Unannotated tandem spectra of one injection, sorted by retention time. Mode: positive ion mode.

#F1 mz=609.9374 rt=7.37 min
1. 609.928   6875
2. 452.858   4375
3. 412.769   5210
4. 386.833   3958
5. 355.873   4583
6. 331.230   4167
7. 311.708   4792
8. 284.273   5835
9. 283.255   6250
10. 244.168   8125
11. 229.857   8750
12. 215.150   6250
13. 175.129   10000
14. 117.087   4583

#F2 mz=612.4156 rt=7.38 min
1. 612.415   10000
2. 610.431   400
3. 610.195   350
4. 609.944   475
5. 578.917   400
6. 337.107   350
7. 311.136   350
8. 273.701   714
9. 273.189   400
10. 233.173   751
11. 215.147   751
12. 175.131   651
13. 117.091   814
14. 79.032   425

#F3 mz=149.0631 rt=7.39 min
1. 149.059   10000
2. 105.032   1371

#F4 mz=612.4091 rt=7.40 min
1. 612.417   10000
2. 610.579   462
3. 603.412   518
4. 601.430   406
5. 447.255   364
6. 412.990   378
7. 371.287   504
8. 337.109   700
9. 331.204   406
10. 302.214   462
11. 215.150   518
12. 185.126   630
13. 117.090   490
14. 81.011   392

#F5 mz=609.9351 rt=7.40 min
1. 601.428   10000
2. 567.077   4736
3. 563.397   3552
4. 487.327   5396
5. 471.890   3552
6. 451.092   3289
7. 291.858   5527
8. 261.155   3420
9. 240.088   3948
10. 215.145   4868
11. 175.120   3289
12. 117.088   5000
13. 81.030   3552
14. 77.055   3948

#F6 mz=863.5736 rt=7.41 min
1. 863.572   10000
2. 817.555   2065
3. 681.638   798
4. 628.989   657
5. 532.784   587
6. 500.753   563
7. 417.157   493
8. 358.807   657
9. 337.109   869
10. 337.079   563
11. 319.055   446
12. 262.900   587
13. 252.173   587
14. 207.005   493

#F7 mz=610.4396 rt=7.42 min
1. 610.441   10000
2. 601.968   2791
3. 568.474   1783
4. 390.813   3101
5. 306.059   1783
6. 273.183   4419
7. 244.171   1938
8. 242.187   2249
9. 233.175   1938
10. 222.974   1705
11. 215.143   2559
12. 186.146   3411
13. 164.930   4187
14. 80.881   2404

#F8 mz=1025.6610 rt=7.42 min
1. 1025.666   10000
2. 1023.703   494
3. 1022.697   989
4. 1021.750   1103
5. 1021.703   1255
6. 1021.626   437
7. 996.591   494
8. 979.661   931
9. 845.854   570
10. 815.490   437
11. 560.993   418
12. 548.747   627
13. 175.138   684
14. 87.046   1027

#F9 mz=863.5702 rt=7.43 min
1. 863.574   10000
2. 845.557   942
3. 817.581   760
4. 789.148   699
5. 774.796   790
6. 716.214   729
7. 668.739   912
8. 391.143   669
9. 384.959   1216
10. 365.142   1185
11. 306.121   1033
12. 177.116   699
13. 145.085   821
14. 115.965   699

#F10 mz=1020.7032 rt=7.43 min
1. 1020.697   10000
2. 1017.808   3066
3. 980.651   3201
4. 979.618   3467
5. 714.401   3066
6. 664.914   2932
7. 576.728   2932
8. 550.721   3066
9. 528.850   2932
10. 337.098   2666
11. 314.858   3867
12. 203.114   3333
13. 164.927   4133
14. 135.095   2666

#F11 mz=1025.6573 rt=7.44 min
1. 1025.655   10000
2. 1023.768   395
3. 1023.675   383
4. 1022.696   586
5. 1021.709   1113
6. 981.658   574
7. 980.660   479
8. 979.677   431
9. 791.972   335
10. 743.563   407
11. 619.411   335
12. 115.073   347
13. 88.048   323
14. 87.044   622

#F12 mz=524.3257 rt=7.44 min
1. 524.326   10000
2. 522.583   1428
3. 522.371   1131
4. 501.303   744
5. 494.329   923
6. 341.170   893
7. 301.853   744
8. 296.845   1042
9. 200.122   833
10. 200.071   714
11. 153.099   1042
12. 146.911   863
13. 117.089   1459
14. 87.046   1428

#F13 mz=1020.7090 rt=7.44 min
1. 1020.711   10000
2. 1018.820   2017
3. 980.659   4033
4. 979.658   2661
5. 936.000   2581
6. 925.040   2017
7. 921.596   2581
8. 556.868   2178
9. 524.510   1936
10. 366.141   2419
11. 338.073   2097
12. 298.844   1854
13. 164.928   3306
14. 87.044   9272

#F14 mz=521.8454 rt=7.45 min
1. 519.286   7646
2. 485.319   6763
3. 475.155   6763
4. 470.307   7354
5. 351.042   10000
6. 338.184   6763
7. 266.871   6763
8. 198.118   7354
9. 185.891   7354
10. 164.935   7354
11. 146.087   8823
12. 88.046   8237
13. 87.042   7939
14. 81.018   7939

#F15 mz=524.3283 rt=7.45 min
1. 524.328   10000
2. 522.598   2800
3. 518.470   516
4. 510.333   737
5. 447.071   516
6. 439.368   565
7. 426.903   712
8. 417.250   663
9. 381.111   639
10. 357.173   737
11. 241.099   737
12. 88.053   909
13. 87.044   1621
14. 81.072   663

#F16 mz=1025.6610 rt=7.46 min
1. 1025.665   10000
2. 1023.091   425
3. 1022.699   395
4. 1022.022   395
5. 1021.712   1624
6. 979.634   486
7. 933.651   592
8. 717.014   516
9. 466.957   410
10. 371.235   395
11. 311.177   440
12. 284.153   516
13. 226.120   470
14. 88.047   440

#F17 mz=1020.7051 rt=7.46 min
1. 1020.703   7168
2. 980.678   3186
3. 979.643   6016
4. 921.601   2654
5. 780.842   2478
6. 713.848   2478
7. 497.773   2654
8. 439.204   2301
9. 434.791   2301
10. 284.884   2478
11. 213.007   2478
12. 203.124   6904
13. 138.082   2389
14. 87.045   10000

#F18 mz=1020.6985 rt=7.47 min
1. 1020.712   10000
2. 980.699   2400
3. 979.656   3201
4. 933.647   1866
5. 626.574   1866
6. 514.866   1801
7. 380.832   2067
8. 337.104   2134
9. 316.850   1801
10. 295.191   2400
11. 285.132   2134
12. 164.931   2932
13. 124.910   2000
14. 87.043   8799

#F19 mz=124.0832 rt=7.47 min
1. 124.087   10000
2. 115.963   707
3. 83.060   837
4. 82.066   654

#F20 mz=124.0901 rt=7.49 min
1. 124.089   10000
2. 115.967   586
3. 105.943   375
4. 83.060   562
5. 74.934   398

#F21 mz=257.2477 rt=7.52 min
1. 257.251   10000
2. 239.146   648
3. 237.197   760
4. 201.186   648
5. 191.159   563
6. 157.121   732
7. 145.123   930
8. 143.108   591
9. 125.070   648
10. 117.094   1324
11. 111.119   535
12. 103.068   648
13. 101.065   1042
14. 89.059   1353

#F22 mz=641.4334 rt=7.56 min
1. 641.438   10000
2. 639.156   616
3. 638.612   708
4. 630.682   662
5. 625.471   616
6. 506.362   981
7. 503.323   548
8. 494.902   525
9. 428.262   867
10. 365.140   685
11. 331.221   867
12. 208.934   594
13. 186.124   616
14. 158.975   708

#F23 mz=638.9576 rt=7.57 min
1. 638.963   10000
2. 537.554   2106
3. 504.780   2180
4. 355.353   1954
5. 337.112   2856
6. 337.075   2406
7. 331.147   2030
8. 215.128   1954
9. 183.976   2556
10. 175.134   5186
11. 151.132   2030
12. 117.090   2482
13. 87.041   2030
14. 76.976   2030

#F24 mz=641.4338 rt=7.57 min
1. 641.435   10000
2. 639.453   1410
3. 638.956   735
4. 638.621   348
5. 638.550   308
6. 620.959   338
7. 520.936   278
8. 337.125   288
9. 313.208   298
10. 233.172   457
11. 186.121   576
12. 175.135   556
13. 117.089   814
14. 116.079   357

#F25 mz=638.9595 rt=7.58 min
1. 543.383   6843
2. 447.303   3861
3. 323.200   3861
4. 322.267   4036
5. 307.839   4211
6. 295.023   4914
7. 291.215   7721
8. 273.181   7021
9. 254.038   5439
10. 244.163   4739
11. 235.021   4386
12. 175.131   9122
13. 142.943   4386
14. 117.089   10000

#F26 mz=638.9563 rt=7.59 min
1. 630.961   3721
2. 630.681   2325
3. 487.324   3257
4. 357.077   2094
5. 349.259   2094
6. 337.101   1938
7. 302.201   2015
8. 283.266   1938
9. 244.164   3489
10. 233.173   3953
11. 215.149   5894
12. 186.125   3101
13. 175.129   3179
14. 117.090   10000

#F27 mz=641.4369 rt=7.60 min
1. 641.436   10000
2. 639.459   581
3. 638.961   885
4. 630.947   382
5. 302.204   305
6. 273.192   453
7. 244.164   389
8. 233.181   283
9. 215.131   411
10. 186.123   991
11. 175.136   475
12. 117.092   545
13. 117.075   312
14. 81.031   538

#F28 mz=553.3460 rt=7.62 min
1. 553.346   10000
2. 551.626   1492
3. 551.556   700
4. 551.390   792
5. 550.869   1179
6. 550.631   2007
7. 531.341   645
8. 530.339   1124
9. 341.198   847
10. 337.105   958
11. 327.176   645
12. 215.149   626
13. 87.044   1676
14. 81.029   1105

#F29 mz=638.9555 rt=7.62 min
1. 630.956   7910
2. 612.229   3735
3. 426.834   3516
4. 366.140   3296
5. 365.134   2637
6. 337.111   4944
7. 331.723   2747
8. 311.165   3516
9. 288.856   3076
10. 233.174   2637
11. 186.121   10000
12. 175.132   2747
13. 117.091   6812
14. 81.032   2966

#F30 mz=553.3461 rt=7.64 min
1. 553.346   10000
2. 551.631   1523
3. 550.868   1591
4. 550.625   2047
5. 357.928   575
6. 341.185   677
7. 338.115   626
8. 337.106   660
9. 298.345   762
10. 268.300   660
11. 262.918   558
12. 200.126   778
13. 87.043   1539
14. 81.031   558

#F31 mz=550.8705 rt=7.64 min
1. 550.871   5040
2. 549.355   2480
3. 548.398   3118
4. 382.879   2960
5. 366.001   2560
6. 311.315   2480
7. 261.169   2240
8. 258.167   2480
9. 233.083   2880
10. 221.890   2080
11. 175.138   2080
12. 171.105   3919
13. 164.933   2960
14. 87.046   10000

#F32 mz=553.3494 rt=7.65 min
1. 553.343   10000
2. 551.630   1114
3. 551.373   1432
4. 550.868   1886
5. 550.604   2023
6. 548.073   1091
7. 417.239   864
8. 337.104   1818
9. 263.090   818
10. 242.285   955
11. 200.123   1273
12. 164.928   1136
13. 115.075   728
14. 87.045   3386

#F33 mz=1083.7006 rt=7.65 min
1. 1083.699   10000
2. 1080.750   509
3. 1079.740   1625
4. 1038.691   646
5. 1037.683   959
6. 584.873   509
7. 531.325   489
8. 429.280   607
9. 420.093   568
10. 388.784   939
11. 375.285   509
12. 337.104   842
13. 288.862   489
14. 87.045   1037

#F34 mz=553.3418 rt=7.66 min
1. 553.345   10000
2. 551.634   2302
3. 551.361   1584
4. 550.885   2678
5. 550.624   6602
6. 531.338   1622
7. 415.311   1510
8. 349.165   1434
9. 337.103   2905
10. 313.898   1396
11. 286.320   1245
12. 229.142   2000
13. 203.119   1321
14. 87.043   3962

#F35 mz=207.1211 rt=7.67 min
1. 207.124   8750
2. 167.097   533
3. 167.080   779
4. 166.098   2336
5. 165.116   10000
6. 165.090   676
7. 165.078   533
8. 149.091   1188
9. 148.088   2603
10. 83.060   984

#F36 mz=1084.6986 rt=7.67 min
1. 1084.702   10000
2. 1037.691   942
3. 1021.963   1051
4. 1009.760   1087
5. 860.325   797
6. 797.489   797
7. 775.464   833
8. 616.789   1196
9. 565.338   761
10. 560.132   761
11. 528.345   1015
12. 327.176   1449
13. 288.883   761
14. 87.045   1667

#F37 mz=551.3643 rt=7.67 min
1. 549.543   4363
2. 539.491   5274
3. 526.495   5092
4. 457.270   4545
5. 337.104   7638
6. 316.199   4911
7. 311.916   4726
8. 299.349   6365
9. 226.107   5818
10. 215.145   5455
11. 203.125   4911
12. 200.118   4545
13. 115.080   7091
14. 87.043   10000

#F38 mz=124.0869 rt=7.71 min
1. 124.088   10000
2. 116.973   254

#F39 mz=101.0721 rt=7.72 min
1. 101.071   10000
2. 99.006   656
3. 97.010   1007

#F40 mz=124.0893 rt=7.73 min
1. 124.088   10000
2. 116.972   554

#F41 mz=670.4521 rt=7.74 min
1. 670.458   10000
2. 668.475   1891
3. 659.968   1146
4. 603.400   945
5. 424.927   974
6. 383.767   859
7. 337.100   1118
8. 280.191   888
9. 244.168   945
10. 240.927   1003
11. 186.126   974
12. 175.074   802
13. 157.105   1089
14. 117.085   888

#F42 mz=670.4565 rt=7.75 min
1. 670.458   10000
2. 667.445   513
3. 659.971   486
4. 659.460   675
5. 641.959   432
6. 473.040   459
7. 353.077   567
8. 303.233   756
9. 302.712   445
10. 302.194   499
11. 262.908   432
12. 233.174   810
13. 175.132   432
14. 117.083   499

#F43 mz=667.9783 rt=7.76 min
1. 667.973   5957
2. 665.405   9785
3. 662.434   4680
4. 659.961   9360
5. 656.996   6807
6. 629.301   7021
7. 340.243   6597
8. 337.095   4680
9. 273.698   6597
10. 273.193   10000
11. 270.711   7446
12. 215.143   5317
13. 175.129   7871
14. 117.092   9575

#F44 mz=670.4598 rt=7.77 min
1. 670.455   10000
2. 668.622   256
3. 668.468   1135
4. 667.979   777
5. 593.525   303
6. 487.329   272
7. 385.256   388
8. 338.118   287
9. 311.301   264
10. 273.186   731
11. 186.126   458
12. 175.137   334
13. 117.089   987
14. 87.044   412

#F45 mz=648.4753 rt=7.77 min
1. 338.109   1450
2. 337.105   10000
3. 336.697   487
4. 233.171   709
5. 175.133   1947
6. 164.935   423
7. 117.092   2360

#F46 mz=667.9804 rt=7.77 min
1. 667.971   9482
2. 665.505   4846
3. 659.964   2886
4. 644.591   3401
5. 621.365   3711
6. 605.817   2991
7. 291.219   4331
8. 283.270   3401
9. 273.173   2783
10. 234.182   3298
11. 175.135   10000
12. 118.095   4021
13. 117.091   7524
14. 117.046   3506

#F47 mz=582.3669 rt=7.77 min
1. 582.369   10000
2. 579.889   467
3. 534.799   419
4. 465.436   435
5. 299.286   451
6. 264.849   724
7. 261.175   419
8. 258.167   660
9. 200.121   1111
10. 184.883   403
11. 184.067   419
12. 183.067   419
13. 156.093   531
14. 87.045   2610

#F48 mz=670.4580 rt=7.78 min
1. 670.457   10000
2. 668.620   314
3. 668.482   906
4. 667.976   640
5. 659.464   503
6. 645.846   231
7. 291.230   296
8. 244.167   539
9. 233.171   669
10. 215.144   444
11. 186.128   314
12. 175.134   645
13. 120.042   249
14. 117.092   811

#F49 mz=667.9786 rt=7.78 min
1. 667.978   10000
2. 659.462   6372
3. 477.774   2822
4. 381.780   2822
5. 371.234   3306
6. 338.108   2661
7. 274.189   2822
8. 262.205   2822
9. 244.167   3547
10. 233.176   8550
11. 215.149   5889
12. 175.133   8228
13. 117.093   9194
14. 81.031   2983

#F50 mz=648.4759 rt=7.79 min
1. 338.107   595
2. 337.104   10000
3. 337.068   439
4. 262.199   407
5. 233.178   1044
6. 204.154   584
7. 175.133   762
8. 117.093   1117
9. 115.071   626
10. 101.096   501

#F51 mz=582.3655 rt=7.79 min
1. 582.370   10000
2. 580.389   431
3. 579.938   315
4. 579.895   1449
5. 559.874   368
6. 559.398   378
7. 486.307   315
8. 466.751   305
9. 365.132   336
10. 341.211   357
11. 287.190   452
12. 251.025   399
13. 164.934   441
14. 87.044   2646

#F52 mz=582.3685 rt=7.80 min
1. 582.369   10000
2. 580.397   828
3. 580.352   333
4. 579.893   1753
5. 563.350   473
6. 559.373   333
7. 512.549   398
8. 447.734   323
9. 388.758   323
10. 365.133   419
11. 316.207   344
12. 233.169   355
13. 200.122   978
14. 87.043   3054

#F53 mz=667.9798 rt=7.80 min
1. 667.978   10000
2. 665.495   2944
3. 657.490   2086
4. 572.411   2332
5. 389.258   2822
6. 331.213   3005
7. 291.230   1963
8. 288.867   2025
9. 273.202   2515
10. 233.171   3191
11. 215.939   2332
12. 175.135   2393
13. 118.976   2147
14. 117.092   5337

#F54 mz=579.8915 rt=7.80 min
1. 579.885   2812
2. 559.869   3516
3. 475.304   2109
4. 438.772   2188
5. 360.211   3516
6. 345.736   2656
7. 337.096   3906
8. 313.731   2344
9. 250.169   2656
10. 229.148   4766
11. 203.130   3516
12. 200.123   6562
13. 157.122   2188
14. 87.044   10000

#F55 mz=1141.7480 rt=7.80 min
1. 1141.745   10000
2. 1138.818   1710
3. 1137.792   1451
4. 1095.752   843
5. 1052.288   609
6. 1050.728   773
7. 1045.189   750
8. 1005.888   773
9. 772.640   1124
10. 515.885   632
11. 384.815   773
12. 339.111   586
13. 248.942   632
14. 87.046   1757

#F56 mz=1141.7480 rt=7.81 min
1. 1141.747   10000
2. 1139.478   542
3. 1138.786   743
4. 1137.793   1687
5. 1137.408   602
6. 1117.554   542
7. 1095.860   502
8. 728.530   643
9. 595.576   522
10. 338.108   502
11. 261.178   582
12. 183.052   602
13. 176.993   502
14. 145.082   562

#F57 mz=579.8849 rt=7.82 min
1. 579.884   3528
2. 502.183   1262
3. 475.284   1489
4. 345.228   1100
5. 337.109   1036
6. 258.151   1359
7. 229.142   2751
8. 221.125   1198
9. 204.134   1294
10. 200.117   2556
11. 164.932   1780
12. 145.090   971
13. 133.087   1198
14. 87.044   10000

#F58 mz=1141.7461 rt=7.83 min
1. 1141.739   10000
2. 1139.425   718
3. 1097.740   608
4. 1096.758   1243
5. 1096.714   994
6. 1095.776   663
7. 779.886   608
8. 746.784   635
9. 596.636   580
10. 593.345   663
11. 509.692   1271
12. 454.040   663
13. 272.119   690
14. 87.048   1326

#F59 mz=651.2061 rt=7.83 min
1. 338.112   2445
2. 337.105   10000
3. 233.172   732
4. 175.132   1487
5. 117.090   1089

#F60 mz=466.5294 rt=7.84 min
1. 451.224   7182
2. 433.396   6921
3. 418.861   5640
4. 337.116   10000
5. 329.133   5384
6. 322.170   4872
7. 286.836   4360
8. 268.929   7695
9. 242.288   7695
10. 228.956   4360
11. 186.908   6921
12. 151.101   9232
13. 147.115   5128
14. 135.109   5640

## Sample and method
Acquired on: maXis
Run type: blank
Project: Danone fermentation study
MassIVE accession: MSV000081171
